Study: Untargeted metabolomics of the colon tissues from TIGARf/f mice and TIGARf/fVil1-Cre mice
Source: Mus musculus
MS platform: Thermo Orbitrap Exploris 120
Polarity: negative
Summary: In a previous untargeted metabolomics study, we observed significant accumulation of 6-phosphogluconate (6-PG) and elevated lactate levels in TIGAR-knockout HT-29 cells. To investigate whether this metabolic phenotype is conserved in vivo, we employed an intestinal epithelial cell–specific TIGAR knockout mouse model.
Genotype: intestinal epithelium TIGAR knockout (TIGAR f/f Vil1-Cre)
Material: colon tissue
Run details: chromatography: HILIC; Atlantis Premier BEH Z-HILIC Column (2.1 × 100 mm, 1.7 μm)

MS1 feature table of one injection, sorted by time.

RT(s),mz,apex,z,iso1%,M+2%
332,382.960,4.4e5,-,-,-
332,304.115,3.6e5,-,-,-
332,518.041,3.5e5,-,-,-
332,216.945,3.5e5,-,-,-
332,196.895,2.0e6,-,-,-
332,364.950,8.5e5,-,-,-
332,400.971,4.1e5,-,-,-
332,976.102,3.8e5,1,39,-
332,365.053,3.7e5,-,-,-
332,390.036,1.5e6,-,-,-
332,211.001,1.1e6,1,8,-
332,165.040,9.7e5,-,-,-
332,217.016,7.5e5,-,-,-
332,298.024,5.6e5,-,-,-
332,372.070,4.2e5,-,-,-
333,101.024,3.3e6,1,4,-
333,302.534,2.4e6,2,22,-
333,517.038,2.0e6,-,-,-
333,145.014,1.7e6,1,7,-
333,179.056,1.3e6,-,-,-
333,203.087,1.1e6,-,-,-
333,111.020,9.0e5,-,-,-
333,494.047,8.0e5,1,23,-
333,402.994,7.4e5,-,-,-
333,954.121,7.3e5,-,-,-
333,201.071,6.9e5,-,-,-
333,563.069,5.7e5,1,24,-
333,225.007,4.3e5,-,-,-
333,480.183,4.1e5,-,-,-
333,373.022,4.0e5,-,-,-
333,628.056,3.6e6,1,18,6
333,202.079,1.9e6,1,14,-
333,644.030,7.2e5,1,22,-
333,75.009,5.0e5,-,-,-
333,301.033,4.8e5,-,-,-
333,380.944,2.4e6,1,7,-
333,248.957,2.3e6,1,4,-
333,398.955,1.9e6,-,-,-
333,180.900,1.1e6,-,-,-
333,314.019,8.7e5,1,16,-
